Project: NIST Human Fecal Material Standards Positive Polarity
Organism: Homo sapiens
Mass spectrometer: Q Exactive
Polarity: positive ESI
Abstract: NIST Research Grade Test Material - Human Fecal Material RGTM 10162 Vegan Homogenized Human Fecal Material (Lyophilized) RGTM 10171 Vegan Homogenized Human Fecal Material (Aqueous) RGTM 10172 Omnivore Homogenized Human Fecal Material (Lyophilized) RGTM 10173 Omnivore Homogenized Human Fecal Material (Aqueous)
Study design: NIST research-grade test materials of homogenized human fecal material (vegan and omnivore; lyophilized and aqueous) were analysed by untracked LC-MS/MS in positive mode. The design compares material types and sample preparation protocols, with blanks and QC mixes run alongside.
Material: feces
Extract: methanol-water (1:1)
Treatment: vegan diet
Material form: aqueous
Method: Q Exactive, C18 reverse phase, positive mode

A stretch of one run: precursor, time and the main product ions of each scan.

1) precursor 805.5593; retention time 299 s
91.8868	5
241.9046	4
315.2741	6
411.8239	4
413.2666	100
414.2702	31
415.2756	13
512.2404	4
580.4668	4

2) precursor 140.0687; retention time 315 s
56.9428	14
72.9375	23
74.0968	54
90.9479	11
97.9689	3
111.9687	6
112.9671	3
113.9640	70
116.9722	9
131.9747	8
140.0687	100

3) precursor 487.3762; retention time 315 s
67.0474	4
75.0605	4
85.0648	4
90.9769	10
91.8870	5
105.0264	4
109.1016	5
139.1123	4
139.8590	4
158.9870	5
216.9234	5
226.9521	6
227.7533	5
251.1449	4
260.0020	5
306.9196	5
387.1205	5
487.3763	100

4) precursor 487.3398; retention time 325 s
58.9234	17
77.9512	18
90.9768	59
91.8886	33
98.0853	17
109.1013	18
133.8399	19
177.1644	28
340.3002	18
434.8344	19
468.2156	21
484.5234	23
487.3398	100

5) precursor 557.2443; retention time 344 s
90.9768	74
91.8878	6
158.9647	4
421.2694	100
422.2730	32
489.2569	34
490.2615	7
557.2453	12

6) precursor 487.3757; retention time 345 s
90.9768	19
421.2695	75
487.3764	100

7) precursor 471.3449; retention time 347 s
64.9779	100
89.0599	5
95.0858	7
200.9529	83
471.3456	32

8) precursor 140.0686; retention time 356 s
56.9427	5
72.9375	8
74.0968	54
75.1001	3
90.9479	4
113.9640	23
114.0893	3
116.9721	6
131.9746	3
140.0686	100

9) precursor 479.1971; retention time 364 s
165.0913	15
343.2223	100
344.2257	22

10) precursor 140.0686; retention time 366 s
56.9428	5
72.9375	10
74.0968	56
75.1001	3
90.9479	4
98.9615	3
111.9685	2
113.9640	26
114.0893	3
116.9722	6
131.9747	2
140.0687	100

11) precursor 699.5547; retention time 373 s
62.8957	5
70.0313	5
71.0800	5
91.8862	6
91.8890	13
110.9075	6
114.0716	6
141.0586	6
264.7571	6
267.0828	6
271.0016	6
287.7816	6
320.9015	6
323.1872	7
361.2721	100
362.2757	25
392.6749	6
508.7997	6
537.9663	6
638.3616	7
646.5211	6

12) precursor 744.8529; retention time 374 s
64.9779	53
200.9530	100
226.9522	6
228.2788	5
336.9280	24
392.4203	4
479.9821	4
571.0306	4
638.1758	4

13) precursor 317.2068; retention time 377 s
57.0704	6
81.0704	4
83.0859	6
90.9766	5
91.8875	6
93.0225	3
95.0858	4
97.1014	5
108.0060	4
111.1169	4
162.9824	4
193.8772	5
237.1864	4
245.9287	4
251.0858	5
317.2067	100

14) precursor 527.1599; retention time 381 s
90.9768	10
323.1961	100
324.1996	26
391.1841	7

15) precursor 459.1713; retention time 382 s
90.9768	14
323.1961	100
324.1996	22

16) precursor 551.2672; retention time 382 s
57.0731	5
64.9779	16
76.9150	5
90.9766	7
91.8876	15
125.0967	8
135.0624	7
193.8835	7
265.7513	6
284.0937	7
300.7618	8
342.0496	7
358.4379	8
407.6553	7
418.3577	7
451.2500	8
485.3613	16
551.2666	100

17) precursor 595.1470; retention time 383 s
90.9768	16
91.8889	6
158.9644	5
323.1962	100
324.1995	18
391.1844	6
590.0229	5

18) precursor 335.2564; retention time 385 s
64.9779	100
76.9164	9
79.0325	8
90.9768	58
91.8877	13
95.0493	9
158.9642	22
200.9530	21
226.9518	18
335.2565	58

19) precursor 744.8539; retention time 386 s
64.9779	61
90.9769	5
91.8881	10
200.9529	100
206.8162	4
226.9518	7
336.9276	19
357.7862	4
406.4267	4
655.8710	4
669.3360	5

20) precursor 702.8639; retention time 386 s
78.0769	5
90.9767	47
91.8889	6
117.0950	4
158.9643	67
204.1117	5
207.1522	5
226.9518	100
294.9385	6
308.8294	5
362.9267	20
396.3723	5

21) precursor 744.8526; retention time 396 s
64.9779	48
200.9529	100
336.9273	26

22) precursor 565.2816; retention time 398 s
59.0497	4
89.0600	6
90.9768	55
123.8997	4
158.9643	48
199.8246	5
226.9518	84
281.2951	5
282.2798	9
299.3058	4
309.3260	8
310.3113	8
362.9273	5
406.3191	5
408.0400	5
507.2394	10
508.2433	6
508.7809	6
552.4476	5
565.2819	100

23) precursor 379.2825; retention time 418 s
59.0302	6
78.9376	4
266.9097	6
334.3116	6
379.2824	100

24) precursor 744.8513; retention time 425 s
64.9778	56
158.9644	5
200.9529	100
226.9518	6
336.9272	21

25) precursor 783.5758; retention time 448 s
91.8884	9
176.0527	4
281.1718	4
301.1412	5
393.2981	100
394.3011	25
413.2669	35
414.2690	10
465.8262	4
746.7783	5

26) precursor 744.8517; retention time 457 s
59.0497	6
64.9779	69
200.9529	100
260.1380	5
282.9440	4
336.9277	30
450.2852	4
509.3880	5
645.6174	4
727.2210	5

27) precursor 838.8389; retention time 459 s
66.0771	4
69.0504	5
90.9768	46
91.8866	10
91.8893	11
98.8634	5
158.9644	65
190.0079	5
226.9519	100
307.2449	5
352.7581	6
362.9269	12
430.9160	7
496.9474	6
627.4571	5
741.1565	6
775.5813	6

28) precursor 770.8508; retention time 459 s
59.0163	6
59.9030	5
90.9768	47
120.1352	6
122.9451	6
158.9644	57
175.1877	6
218.9982	6
226.9518	100
335.2084	6
362.9274	21
372.4400	7
406.2207	8
452.9972	6
547.6207	8
595.7457	8
753.3892	7

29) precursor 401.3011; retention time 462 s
62.9822	6
68.9550	5
75.8779	4
76.0891	5
84.8895	5
85.8659	5
90.9769	9
136.1618	5
230.8491	6
401.3012	100

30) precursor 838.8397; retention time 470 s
90.9767	32
91.8886	5
102.0345	4
149.8675	5
152.0957	5
158.9642	41
168.9359	4
225.0425	5
226.9517	100
263.1485	5
362.9260	10
430.9136	8
474.8335	6
563.4813	7

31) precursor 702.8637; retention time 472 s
90.9768	53
91.8883	7
158.9644	55
226.9518	100
294.9390	6
362.9272	9

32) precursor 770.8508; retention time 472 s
90.9768	39
158.9644	44
226.9518	100
362.9272	13
400.3526	4
403.4202	4
420.2167	4
430.9136	4
621.5220	4

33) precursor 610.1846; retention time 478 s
64.9779	9
73.0472	100
91.0575	77
149.0453	29
167.0557	26
200.9529	8
221.0846	43
225.0435	9
239.0952	41
240.0957	6
268.9787	8
281.0524	14
285.0101	63
286.0102	15
287.0087	6
299.0623	46
300.0628	9
344.9778	7
355.0704	90
356.0708	30
357.0688	7
373.0805	6

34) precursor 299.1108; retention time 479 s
57.0705	5
84.9610	6
89.0599	19
91.8883	16
91.9842	6
162.9981	6
163.0978	6
189.9904	6
196.7887	6
211.0583	7
299.1104	100

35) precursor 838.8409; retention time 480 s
59.0497	9
90.9768	37
91.8892	6
121.1014	4
158.9643	51
226.9518	100
362.9272	17
430.9145	10
449.4435	4

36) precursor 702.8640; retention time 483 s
90.9768	54
158.9644	58
226.9519	100
362.9275	9

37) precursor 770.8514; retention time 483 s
90.9768	48
109.9964	5
133.0865	4
158.9644	62
214.9870	4
226.9518	100
227.9556	5
294.9394	5
362.9272	16
387.7274	4
430.3380	4
631.9103	5

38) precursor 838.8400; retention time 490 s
59.0497	5
90.9768	36
91.8881	5
158.9644	47
226.9519	100
362.9264	15
430.9137	6

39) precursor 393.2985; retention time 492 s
90.9769	12
91.8893	13
101.9326	6
120.9878	10
141.9378	6
149.0237	14
150.0270	9
191.0290	7
193.8882	7
210.8475	8
259.1368	8
324.9280	9
393.2983	100

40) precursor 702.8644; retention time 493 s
90.9768	52
158.9643	53
226.9518	100
362.9266	13

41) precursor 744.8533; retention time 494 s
64.9778	59
90.9767	8
158.9644	4
200.9529	100
226.9515	5
336.9276	23
404.9151	4

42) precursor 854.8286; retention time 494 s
64.9778	45
90.9769	14
142.9898	4
158.9646	8
174.9534	100
200.9530	57
226.9518	14
242.9408	18
310.9281	36
333.3180	5
333.3381	5
378.9167	24
446.9038	5
542.5584	4
716.5657	4
775.5892	7
847.3862	4

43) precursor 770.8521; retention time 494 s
90.9768	56
158.9644	61
226.9518	100
362.9271	15

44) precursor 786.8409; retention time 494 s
64.9778	41
90.9768	14
158.9644	16
174.9534	100
200.9529	46
226.9521	16
242.9409	15
310.9283	30
378.9160	21
689.4739	4

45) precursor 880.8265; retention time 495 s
64.9778	52
90.9768	20
158.9643	13
200.9529	100
226.9517	17
336.9275	23
404.9154	8

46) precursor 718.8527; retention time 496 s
64.9778	47
90.9768	60
91.8882	17
107.9670	12
158.9645	41
174.9535	100
200.9529	54
226.8891	5
226.9518	44
242.9404	19
243.9430	9
251.1049	6
274.0289	5
306.2004	4
310.9286	50
336.9276	7
378.9157	29
421.5166	5
509.3816	4
521.4569	5
532.6343	4
657.8761	5

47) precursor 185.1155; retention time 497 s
62.9295	7
103.9558	14
121.9665	61
144.9825	23
162.9930	100
172.9887	6
185.1154	29

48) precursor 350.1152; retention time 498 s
227.0356	6
268.0622	100
269.0660	13
270.0603	25
309.0888	45
310.0923	8
311.0869	12

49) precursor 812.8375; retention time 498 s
64.9779	44
90.9768	18
158.9644	12
200.9530	100
226.9518	13
336.9275	28
404.9146	8

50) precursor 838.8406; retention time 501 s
64.9778	5
90.9768	35
158.9643	49
226.9518	100
294.8841	5
362.9269	16
430.9140	8

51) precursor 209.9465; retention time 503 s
64.0162	83
64.9779	100
90.9768	19
117.9599	15
119.9575	5
146.0303	7
168.9198	4
192.1026	5

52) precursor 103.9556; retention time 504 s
58.0656	6
60.0561	10
60.9582	6
62.9295	100
64.0162	10
64.9277	6
80.0346	7

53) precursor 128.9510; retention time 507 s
77.9990	51
86.0066	6
87.0042	100
111.9686	5
113.9639	74

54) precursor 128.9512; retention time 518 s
77.9991	42
84.0446	9
86.0066	6
87.0042	100
96.0095	5
111.9686	5
113.9640	69
